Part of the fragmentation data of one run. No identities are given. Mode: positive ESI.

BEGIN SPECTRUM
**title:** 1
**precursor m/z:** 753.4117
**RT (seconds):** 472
Ion m/z	height (%)
720.368	11
713.390	11
712.374	35
711.378	50
710.379	36
709.382	51
695.344	14
694.344	12
693.359	15
692.399	16
691.429	23
688.442	9
687.432	17
686.437	43
685.432	100
682.365	9
663.458	10
647.409	11
591.351	11
550.619	9
465.156	9
439.193	10
423.174	12
387.224	9
383.185	8
335.072	17
95.066	9
94.064	26
END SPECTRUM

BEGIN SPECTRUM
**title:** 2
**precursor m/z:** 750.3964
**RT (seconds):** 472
Ion m/z	height (%)
744.492	10
713.386	11
712.375	20
711.375	52
710.383	60
709.381	100
696.343	18
694.327	18
693.349	24
692.900	13
692.419	25
691.925	13
691.908	10
691.398	15
687.434	10
686.432	23
685.435	96
683.733	11
655.313	13
647.420	22
526.674	10
519.309	10
487.407	9
419.240	10
411.937	12
333.074	20
323.246	10
228.202	11
END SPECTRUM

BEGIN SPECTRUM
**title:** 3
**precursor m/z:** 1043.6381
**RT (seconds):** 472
Ion m/z	height (%)
721.393	7
720.393	12
720.345	6
706.941	6
706.346	7
704.357	9
700.922	7
700.421	8
699.422	9
694.914	8
694.408	10
693.921	17
693.417	16
692.914	38
692.412	68
691.913	48
691.415	100
690.945	7
664.279	7
663.448	9
662.438	9
650.317	8
649.410	12
648.425	28
647.417	34
609.251	7
591.370	7
383.283	10
END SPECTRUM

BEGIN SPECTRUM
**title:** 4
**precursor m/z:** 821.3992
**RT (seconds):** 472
Ion m/z	height (%)
791.476	12
747.352	14
688.428	11
687.452	18
686.437	31
685.435	100
657.320	12
628.750	14
607.391	12
538.451	14
535.172	13
495.263	17
439.215	14
322.695	12
164.145	11
164.129	21
164.106	14
162.129	28
161.107	64
159.131	13
158.150	14
158.094	41
157.081	21
156.135	11
156.060	13
142.088	13
117.062	15
95.973	12
END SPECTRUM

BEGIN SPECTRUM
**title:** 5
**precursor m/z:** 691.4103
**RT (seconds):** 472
Ion m/z	height (%)
689.503	16
689.444	16
688.441	100
687.929	7
687.443	57
686.938	6
685.446	6
682.745	9
652.400	5
647.736	7
627.393	6
610.247	6
608.420	6
607.380	7
605.360	6
585.795	7
584.471	6
553.324	6
545.382	7
532.243	5
495.264	7
481.248	5
469.855	5
440.199	6
439.205	12
370.179	5
303.153	6
187.087	6
END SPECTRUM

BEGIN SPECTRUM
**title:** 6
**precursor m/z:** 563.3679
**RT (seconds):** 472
Ion m/z	height (%)
563.372	100
561.475	17
561.429	22
561.380	32
560.405	21
560.363	21
557.144	19
523.226	14
505.330	14
505.268	21
497.233	17
483.399	19
473.261	19
464.117	29
445.795	16
445.295	17
439.276	20
422.801	16
397.213	17
395.121	17
389.268	15
357.138	17
345.177	14
311.938	17
310.299	13
268.177	24
173.987	25
146.105	14
END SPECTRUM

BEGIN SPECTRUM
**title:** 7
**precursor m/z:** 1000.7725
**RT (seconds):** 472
Ion m/z	height (%)
904.529	22
830.510	20
686.430	36
685.425	37
665.436	30
664.458	33
663.454	80
647.397	23
608.395	30
607.392	85
552.330	29
551.327	93
496.274	20
495.260	100
440.204	38
439.201	36
342.263	19
341.114	23
340.235	20
339.183	21
338.248	20
338.220	30
337.250	22
325.275	19
254.878	22
242.744	19
134.095	20
110.030	26
END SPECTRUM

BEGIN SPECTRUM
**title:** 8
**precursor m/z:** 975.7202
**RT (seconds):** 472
Ion m/z	height (%)
964.304	37
961.420	38
714.529	34
685.447	62
676.463	34
608.405	36
552.334	46
318.302	35
318.216	49
316.265	40
316.221	35
314.235	59
313.242	59
312.318	43
312.188	53
311.299	34
311.219	44
310.311	33
309.136	100
291.162	41
287.135	41
256.160	39
221.055	45
197.122	51
143.089	43
109.098	34
107.968	37
95.031	40
END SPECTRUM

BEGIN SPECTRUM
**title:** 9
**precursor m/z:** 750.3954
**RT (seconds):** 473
Ion m/z	height (%)
720.378	14
712.377	16
711.377	46
710.382	41
709.378	89
699.458	11
695.340	25
694.355	10
693.339	24
692.898	13
692.409	12
691.914	10
691.413	22
687.420	12
686.435	52
685.431	100
664.325	11
653.308	12
648.416	12
647.425	20
560.698	9
552.471	10
507.127	9
456.444	10
439.206	16
384.129	11
243.887	12
161.096	9
END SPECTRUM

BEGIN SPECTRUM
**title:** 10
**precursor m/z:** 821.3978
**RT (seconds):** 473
Ion m/z	height (%)
739.819	14
708.467	12
703.437	19
687.449	20
686.436	68
685.433	78
682.428	12
664.438	14
570.220	12
511.331	13
493.805	13
488.837	12
439.210	13
274.967	12
163.124	13
162.127	32
161.109	52
159.094	28
158.993	13
158.154	14
158.097	100
157.806	16
148.137	15
147.112	16
146.085	11
145.082	13
131.951	15
121.106	13
END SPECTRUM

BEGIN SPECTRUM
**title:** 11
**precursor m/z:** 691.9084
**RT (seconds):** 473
Ion m/z	height (%)
689.444	80
688.901	32
688.446	100
687.596	27
684.937	20
683.677	19
666.795	42
663.426	24
658.889	34
608.214	28
607.414	20
607.394	22
607.351	23
603.408	20
563.354	20
551.302	20
532.345	22
523.359	22
513.579	23
495.265	66
439.212	40
438.272	30
361.205	28
357.138	25
326.950	22
271.138	19
216.917	29
165.163	24
END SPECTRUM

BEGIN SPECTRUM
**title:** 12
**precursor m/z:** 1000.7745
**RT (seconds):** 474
Ion m/z	height (%)
685.448	27
664.456	34
663.452	65
607.397	100
576.698	18
552.322	42
551.330	93
502.534	17
496.260	34
495.271	93
439.203	34
383.139	19
344.157	23
341.264	20
340.258	17
340.231	19
340.196	17
338.343	23
338.265	23
337.098	38
335.269	27
335.214	27
334.231	21
333.162	20
290.033	22
270.117	17
265.969	18
135.007	17
END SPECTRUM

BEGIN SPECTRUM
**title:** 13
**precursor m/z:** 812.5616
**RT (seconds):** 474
Ion m/z	height (%)
810.029	18
809.551	19
769.375	18
685.431	28
682.205	19
667.299	17
650.278	20
607.392	34
552.420	17
551.363	17
510.867	17
480.839	20
458.296	20
426.251	20
383.164	19
154.113	20
152.147	17
151.128	24
150.127	100
149.943	24
149.117	39
149.023	26
148.118	41
148.095	33
147.088	64
147.066	18
108.086	23
59.892	20
END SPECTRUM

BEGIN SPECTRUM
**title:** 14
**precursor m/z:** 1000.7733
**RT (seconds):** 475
Ion m/z	height (%)
998.684	17
998.170	21
948.669	16
686.418	19
685.422	24
665.469	26
664.462	26
663.447	26
610.427	16
608.391	34
607.387	68
554.351	19
552.333	35
551.322	100
496.259	22
495.261	83
440.207	18
439.198	28
341.298	17
341.262	23
338.350	20
337.099	30
336.235	30
334.161	19
238.023	20
233.172	18
161.169	17
83.101	17
END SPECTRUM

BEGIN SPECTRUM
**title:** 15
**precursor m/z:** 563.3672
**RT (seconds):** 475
Ion m/z	height (%)
563.371	100
561.412	35
561.354	29
561.320	11
561.018	10
560.403	13
560.339	11
558.150	13
526.916	3
522.789	15
500.354	8
495.273	11
469.307	11
394.172	14
364.795	12
331.192	10
310.313	10
251.047	9
240.085	6
207.116	9
186.932	11
184.888	12
175.152	16
147.080	7
135.039	9
114.092	13
END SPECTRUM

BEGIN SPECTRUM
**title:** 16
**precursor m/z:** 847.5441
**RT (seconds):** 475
Ion m/z	height (%)
844.582	26
844.535	26
844.118	38
768.370	37
766.390	29
699.741	27
693.316	28
686.439	35
685.438	100
665.324	26
551.322	28
362.154	27
349.997	26
310.134	26
189.139	71
188.136	28
188.107	27
187.117	26
187.097	27
186.151	26
185.109	64
184.170	30
184.083	27
175.123	25
170.085	25
146.056	28
125.147	35
81.954	27
END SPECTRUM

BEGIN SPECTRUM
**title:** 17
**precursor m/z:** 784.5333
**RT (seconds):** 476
Ion m/z	height (%)
607.384	4
551.329	4
496.267	4
495.264	8
439.203	5
383.133	3
124.087	14
123.095	13
122.097	100
107.073	4
END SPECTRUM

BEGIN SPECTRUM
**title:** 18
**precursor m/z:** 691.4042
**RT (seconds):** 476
Ion m/z	height (%)
689.444	29
688.443	100
688.193	6
687.825	8
687.443	84
687.277	8
686.494	7
681.523	6
671.738	6
655.327	7
621.410	6
612.674	9
611.876	6
608.395	6
605.429	6
585.694	7
552.293	7
495.327	8
495.255	7
493.415	6
366.748	7
363.173	9
327.075	5
270.247	8
270.156	7
255.227	7
206.069	6
193.154	9
END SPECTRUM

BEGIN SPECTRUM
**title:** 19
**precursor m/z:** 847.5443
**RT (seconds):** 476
Ion m/z	height (%)
845.596	22
845.531	35
720.363	22
686.428	29
685.435	100
679.488	22
607.217	21
550.694	26
548.818	21
495.266	23
439.205	24
391.324	20
360.021	19
263.236	26
190.157	37
189.137	37
188.142	21
188.107	22
186.217	20
186.168	24
186.131	25
186.107	62
185.110	91
184.111	33
182.151	22
139.152	25
117.838	21
71.948	22
END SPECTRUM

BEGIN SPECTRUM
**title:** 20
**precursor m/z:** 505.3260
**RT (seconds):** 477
Ion m/z	height (%)
503.480	75
503.432	67
503.337	65
503.273	71
502.310	52
485.370	54
474.292	37
457.320	62
447.730	77
412.373	77
404.305	56
404.241	100
398.817	65
364.263	56
331.217	56
324.016	92
289.162	75
264.817	27
207.213	56
205.121	85
184.888	86
168.174	81
131.079	65
112.104	85
END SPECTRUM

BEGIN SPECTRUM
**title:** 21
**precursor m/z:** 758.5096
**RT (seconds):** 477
Ion m/z	height (%)
757.001	21
756.503	38
755.831	42
723.340	19
713.407	20
693.400	24
691.274	18
687.440	44
659.997	19
647.432	19
612.432	18
607.364	21
564.356	21
552.327	19
495.257	66
439.200	40
413.291	20
391.265	21
383.137	30
381.267	23
335.702	22
327.075	20
273.167	19
161.083	21
97.075	18
94.067	100
92.053	23
52.977	19
END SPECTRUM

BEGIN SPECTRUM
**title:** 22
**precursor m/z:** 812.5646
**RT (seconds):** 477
Ion m/z	height (%)
812.562	11
809.515	15
809.031	12
793.493	12
686.427	10
686.410	13
685.424	35
669.310	12
621.380	13
491.167	11
484.130	10
357.066	11
283.262	11
256.804	12
249.253	11
227.046	12
183.098	13
177.110	13
151.124	39
150.128	100
148.112	30
147.091	38
146.097	14
137.094	15
136.098	10
125.021	11
119.030	12
59.065	12
END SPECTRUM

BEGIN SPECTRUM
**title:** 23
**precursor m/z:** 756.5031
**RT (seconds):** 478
Ion m/z	height (%)
756.498	12
753.354	15
722.354	12
721.344	15
721.173	11
712.361	13
711.349	13
692.910	11
691.923	19
688.429	15
687.434	18
687.225	11
686.437	76
685.440	100
684.071	12
663.465	20
661.798	21
647.418	37
607.355	13
575.665	12
575.231	12
552.330	11
535.280	18
498.281	12
495.259	14
137.059	11
96.960	11
94.067	72
END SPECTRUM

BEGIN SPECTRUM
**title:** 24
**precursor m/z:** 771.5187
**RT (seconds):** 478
Ion m/z	height (%)
769.510	6
767.482	6
688.472	8
687.445	8
686.470	6
686.429	9
686.415	8
685.437	33
679.981	6
640.447	6
552.351	7
551.323	7
495.270	12
494.273	6
439.199	6
346.224	6
328.095	5
301.167	5
258.078	6
219.168	5
169.138	6
153.103	6
109.077	18
108.104	5
108.081	100
96.115	8
71.968	6
64.963	6
END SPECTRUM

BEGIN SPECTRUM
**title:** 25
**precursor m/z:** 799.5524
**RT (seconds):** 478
Ion m/z	height (%)
786.528	7
744.911	6
663.413	7
613.181	6
610.233	6
553.332	7
551.328	6
496.297	7
496.260	7
467.309	6
439.199	8
384.129	6
348.023	6
234.185	6
139.124	7
138.097	12
137.107	27
136.113	100
136.022	6
135.859	7
135.000	6
123.070	6
121.911	7
121.090	8
120.988	7
119.123	7
108.086	8
61.912	6
END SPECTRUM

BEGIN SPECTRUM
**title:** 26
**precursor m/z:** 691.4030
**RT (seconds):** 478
Ion m/z	height (%)
689.445	32
688.968	8
688.525	9
688.444	100
687.438	100
687.251	7
687.209	7
686.475	11
685.843	9
681.352	7
669.764	7
608.385	7
604.474	7
597.390	11
551.286	7
524.283	7
500.879	7
496.262	7
478.789	9
473.309	9
472.542	7
467.791	9
440.336	7
439.213	15
359.704	7
330.211	6
244.204	9
147.119	8
END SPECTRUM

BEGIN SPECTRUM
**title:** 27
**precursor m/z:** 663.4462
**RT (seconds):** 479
Ion m/z	height (%)
608.396	6
607.388	9
553.333	3
552.330	14
551.326	28
497.270	4
496.268	28
495.265	100
441.207	5
440.206	29
439.203	82
385.144	3
384.143	16
383.140	69
363.173	3
328.081	5
327.078	35
307.109	6
251.046	7
147.117	4
END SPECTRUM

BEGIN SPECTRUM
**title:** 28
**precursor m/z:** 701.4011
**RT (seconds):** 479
Ion m/z	height (%)
698.555	31
698.453	87
684.783	35
684.429	41
683.414	44
682.431	38
680.457	40
678.454	39
645.361	100
626.400	31
612.919	34
607.377	34
590.278	39
589.297	80
581.509	32
578.533	31
573.302	34
452.226	38
431.071	40
429.172	37
399.229	45
383.172	50
368.205	40
292.866	39
233.074	40
194.154	34
193.157	34
72.881	41
END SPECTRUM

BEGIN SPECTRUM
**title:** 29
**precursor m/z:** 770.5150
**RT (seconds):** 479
Ion m/z	height (%)
751.464	11
747.181	10
727.373	16
686.437	27
685.428	32
672.325	10
643.426	10
612.914	10
607.393	11
607.378	16
576.385	9
551.309	19
496.263	9
495.262	17
383.140	10
331.191	10
166.121	12
133.101	10
126.048	10
109.844	9
109.076	36
108.082	100
102.128	9
92.972	9
81.943	9
70.917	9
63.030	12
50.069	9
END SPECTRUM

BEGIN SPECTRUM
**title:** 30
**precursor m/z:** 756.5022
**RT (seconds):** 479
Ion m/z	height (%)
753.440	10
717.392	10
713.359	15
712.380	18
711.393	11
706.310	15
693.934	11
692.909	14
692.416	25
686.428	100
685.436	66
671.447	10
653.955	14
623.067	13
613.318	10
554.215	13
552.352	10
495.273	11
469.181	10
423.259	10
404.252	9
299.180	11
256.966	11
175.136	11
115.072	9
94.091	10
94.064	37
94.032	11
END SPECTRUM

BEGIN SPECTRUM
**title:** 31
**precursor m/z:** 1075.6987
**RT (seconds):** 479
Ion m/z	height (%)
701.336	3
689.209	2
688.431	3
687.430	8
686.435	69
685.432	100
685.347	4
685.148	4
683.481	2
669.226	2
664.462	2
628.793	3
620.451	3
574.218	2
495.255	4
415.738	3
414.336	4
414.266	13
413.324	5
413.265	40
411.358	2
411.304	7
359.884	2
303.138	3
301.145	5
264.972	3
255.879	2
223.252	3
END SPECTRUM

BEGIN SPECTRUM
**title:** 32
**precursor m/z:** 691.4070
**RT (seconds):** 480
Ion m/z	height (%)
689.451	20
688.441	100
687.442	33
687.115	7
686.428	7
663.462	5
655.437	6
654.342	5
646.778	4
622.386	6
585.047	5
566.157	4
554.389	4
551.328	9
509.229	5
418.241	4
402.222	5
343.175	5
325.177	6
281.192	6
237.292	4
236.983	6
236.135	5
205.072	4
185.893	5
175.120	5
147.008	5
113.061	6
END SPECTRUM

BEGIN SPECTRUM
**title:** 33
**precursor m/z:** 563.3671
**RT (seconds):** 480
Ion m/z	height (%)
561.389	84
561.346	56
561.304	62
560.409	97
560.373	45
556.415	48
540.632	49
523.371	100
513.252	43
497.410	33
455.202	56
429.225	36
422.044	51
399.130	33
391.193	75
389.255	38
381.347	59
380.159	41
370.274	51
341.205	48
329.242	58
289.862	36
240.958	71
215.131	45
213.049	42
173.077	52
126.968	75
95.078	65
END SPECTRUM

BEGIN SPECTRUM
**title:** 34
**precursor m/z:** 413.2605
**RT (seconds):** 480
Ion m/z	height (%)
413.262	100
411.343	17
398.348	29
371.160	28
357.258	41
302.140	30
301.285	34
298.909	53
287.027	29
284.154	42
274.092	15
253.165	25
241.199	39
189.014	37
188.134	35
153.160	37
147.122	45
105.066	51
67.046	31
END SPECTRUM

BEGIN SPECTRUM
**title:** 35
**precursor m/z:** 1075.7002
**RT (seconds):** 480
Ion m/z	height (%)
703.458	4
689.439	2
688.441	3
687.438	8
686.439	43
685.434	100
665.473	2
664.472	3
637.992	2
598.611	3
530.665	2
497.278	2
419.277	3
417.280	2
415.273	4
414.360	4
414.269	11
413.320	6
413.266	41
411.344	2
411.301	8
397.201	3
366.196	2
347.169	3
301.137	6
264.879	2
236.193	3
189.012	4
END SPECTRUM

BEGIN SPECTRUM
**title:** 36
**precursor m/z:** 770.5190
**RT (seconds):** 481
Ion m/z	height (%)
749.830	6
737.092	6
727.352	5
687.447	8
686.435	10
685.433	17
607.383	7
577.362	6
552.410	6
539.324	5
497.300	6
496.265	8
495.260	5
441.210	6
440.186	5
439.198	7
438.771	6
437.280	9
409.251	8
384.132	5
375.197	5
327.086	6
281.066	5
109.076	17
108.111	7
108.082	100
107.075	8
47.949	6
END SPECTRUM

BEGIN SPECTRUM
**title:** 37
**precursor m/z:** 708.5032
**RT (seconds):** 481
Ion m/z	height (%)
706.973	13
706.460	12
705.798	13
705.479	21
692.405	14
687.473	29
664.443	26
663.445	15
661.445	16
609.443	14
608.394	18
607.391	53
553.335	26
551.319	56
507.924	15
496.271	40
495.259	100
439.195	49
419.199	12
384.156	12
383.136	31
327.084	22
303.937	12
300.994	12
237.130	13
173.133	14
163.077	13
147.126	14
END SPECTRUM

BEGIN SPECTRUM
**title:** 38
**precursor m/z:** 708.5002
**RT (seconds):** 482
Ion m/z	height (%)
706.776	19
705.483	17
705.408	15
690.427	20
689.493	12
681.181	12
665.453	12
664.455	16
663.458	21
648.433	16
609.398	20
608.394	13
607.392	70
602.719	12
591.387	11
553.338	18
552.319	41
552.157	13
551.328	39
497.256	12
496.272	47
495.264	100
459.059	14
440.206	20
440.074	12
439.206	46
384.139	14
327.077	25
END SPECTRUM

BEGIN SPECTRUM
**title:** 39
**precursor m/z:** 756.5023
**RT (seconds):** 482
Ion m/z	height (%)
756.494	12
714.388	11
713.385	19
697.422	12
692.945	15
691.927	11
687.439	25
686.815	11
686.438	76
685.431	100
648.421	12
613.428	12
611.645	11
607.409	15
559.722	11
552.329	11
533.006	17
532.018	11
517.058	11
425.269	13
389.264	12
363.159	13
221.760	11
197.824	11
142.060	15
115.072	12
94.065	62
92.059	11
END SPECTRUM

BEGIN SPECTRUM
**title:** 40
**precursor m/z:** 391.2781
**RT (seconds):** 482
Ion m/z	height (%)
389.253	18
323.866	4
295.129	12
281.203	6
281.180	12
270.149	14
269.035	19
252.007	11
228.975	13
184.894	12
172.113	11
151.022	6
150.030	22
149.024	100
148.889	21
118.921	10
105.949	16
END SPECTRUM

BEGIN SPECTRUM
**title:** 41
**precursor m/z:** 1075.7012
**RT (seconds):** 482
Ion m/z	height (%)
736.504	9
700.484	10
687.439	24
686.437	60
685.432	100
546.136	10
495.256	10
429.074	9
418.267	9
417.376	9
415.321	8
414.331	9
414.273	23
413.269	79
412.286	9
411.306	31
410.329	11
410.203	12
367.088	9
350.940	10
329.817	9
302.153	9
301.143	9
274.234	8
269.048	8
243.938	11
165.862	8
162.085	9
END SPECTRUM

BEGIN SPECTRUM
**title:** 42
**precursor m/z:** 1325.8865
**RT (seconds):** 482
Ion m/z	height (%)
1263.754	16
665.557	14
665.457	19
664.451	55
663.551	13
663.455	100
663.110	14
609.418	12
609.374	18
608.393	55
607.387	78
553.333	26
552.333	35
551.325	86
509.819	14
498.259	12
497.253	18
496.270	26
495.264	70
479.949	14
476.845	12
440.192	16
439.207	63
432.131	13
429.792	16
384.148	13
264.228	12
243.934	15
END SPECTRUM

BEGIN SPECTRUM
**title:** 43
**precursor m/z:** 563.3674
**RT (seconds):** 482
Ion m/z	height (%)
563.375	100
561.645	7
561.403	28
560.443	16
560.373	19
560.071	11
552.190	15
528.444	12
525.414	11
523.400	7
521.394	14
519.373	15
506.284	13
505.366	13
481.258	11
469.981	13
415.475	11
400.273	20
335.870	9
322.174	13
314.193	14
314.104	13
313.205	16
226.946	17
207.059	13
203.142	12
199.128	21
133.103	11
END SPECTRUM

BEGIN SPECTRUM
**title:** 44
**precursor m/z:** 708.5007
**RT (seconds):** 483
Ion m/z	height (%)
705.496	11
704.351	9
688.470	11
687.480	22
687.447	11
664.460	9
663.453	19
662.448	12
647.412	12
621.459	9
608.382	27
607.390	39
593.848	10
565.098	9
553.332	9
552.329	22
551.327	67
550.675	9
535.291	12
497.264	10
496.264	32
495.261	100
494.263	9
440.205	42
439.203	77
383.140	17
327.073	9
307.113	9
END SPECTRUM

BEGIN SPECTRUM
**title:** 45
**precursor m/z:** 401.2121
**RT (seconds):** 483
Ion m/z	height (%)
399.305	34
360.028	34
354.168	28
353.668	28
353.164	30
352.679	39
347.069	32
345.162	29
344.663	27
340.184	27
325.145	36
297.108	32
274.091	27
263.720	32
262.048	100
261.163	28
251.063	28
230.057	30
229.095	28
228.915	30
227.132	29
224.038	28
222.017	39
209.048	31
199.094	28
179.176	26
158.051	37
147.114	56
END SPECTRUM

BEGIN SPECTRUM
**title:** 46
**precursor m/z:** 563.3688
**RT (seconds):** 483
Ion m/z	height (%)
561.396	100
560.484	38
559.302	39
526.299	42
526.239	47
524.395	46
521.379	42
520.416	40
491.815	35
449.315	42
415.243	32
412.955	71
391.343	43
380.004	41
329.188	40
301.143	33
262.100	37
259.243	37
226.948	63
225.235	32
212.077	45
197.992	38
197.035	51
196.109	34
189.014	53
180.185	52
134.967	55
133.080	43
END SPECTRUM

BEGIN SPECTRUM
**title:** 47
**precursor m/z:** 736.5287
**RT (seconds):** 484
Ion m/z	height (%)
734.487	32
733.555	58
693.451	33
692.930	32
692.394	42
664.422	34
656.401	33
648.465	32
648.417	39
647.424	87
607.369	33
579.774	42
567.243	35
551.331	100
519.780	35
496.270	58
495.268	49
480.266	37
469.967	37
464.121	35
449.294	31
439.186	92
399.019	32
335.902	31
320.870	32
304.176	33
175.134	37
131.950	35
END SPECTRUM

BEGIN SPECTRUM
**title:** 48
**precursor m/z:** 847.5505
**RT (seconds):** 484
Ion m/z	height (%)
845.644	14
845.595	24
845.557	22
808.005	18
755.475	13
686.441	17
685.435	38
653.417	14
496.274	13
495.256	17
445.375	14
355.075	13
327.176	14
281.042	23
272.148	15
193.060	13
190.160	23
189.940	14
188.907	13
188.142	18
188.104	35
186.127	34
186.102	21
185.110	100
170.079	13
161.116	13
156.063	13
155.060	13
END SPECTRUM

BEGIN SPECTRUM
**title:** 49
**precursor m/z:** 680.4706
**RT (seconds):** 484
Ion m/z	height (%)
680.465	5
678.448	2
677.447	3
664.450	8
663.454	11
609.390	3
608.393	14
607.386	33
553.335	6
552.330	22
551.327	46
497.266	8
496.266	36
495.264	100
441.203	5
440.206	32
439.202	81
385.133	2
384.143	6
383.138	40
363.169	4
328.078	3
327.078	12
307.104	3
251.044	2
END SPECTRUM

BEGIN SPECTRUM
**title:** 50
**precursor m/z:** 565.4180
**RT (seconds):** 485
Ion m/z	height (%)
565.420	45
563.865	11
563.374	100
563.267	13
562.875	17
562.380	16
558.300	13
548.262	10
533.344	11
523.394	16
480.811	15
472.273	12
446.273	13
439.171	11
436.331	11
377.273	15
365.932	10
363.234	18
332.816	12
311.295	15
229.195	13
186.146	12
173.127	16
173.075	12
165.068	11
163.006	16
158.960	21
78.897	14
END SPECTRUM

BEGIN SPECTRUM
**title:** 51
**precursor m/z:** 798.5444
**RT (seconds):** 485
Ion m/z	height (%)
796.544	16
795.530	23
685.440	29
664.440	15
607.389	18
554.356	15
552.343	13
551.318	22
495.273	14
467.335	16
466.821	34
466.326	35
439.203	17
384.147	13
331.180	13
185.121	14
159.073	13
138.110	14
138.091	28
137.110	21
137.082	14
136.112	100
136.018	16
134.999	12
133.075	12
120.083	14
117.094	14
106.066	13
END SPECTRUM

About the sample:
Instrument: maXis
Preparation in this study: Stock compounds (10 mM DMSO) pooled per row into methanol, diluted to 10 µM; Kinetex C18 column, 7 min water-acetonitrile gradient with 0.1% formic acid; Bruker maXis qTOF, positive ESI, data-dependent MS/MS.
Study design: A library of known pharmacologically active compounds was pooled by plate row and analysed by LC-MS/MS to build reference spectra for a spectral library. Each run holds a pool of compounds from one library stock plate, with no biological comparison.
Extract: methanol
Dose: 10 µM
Run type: standard
Title: NIH Pharmacologically Active Library
MassIVE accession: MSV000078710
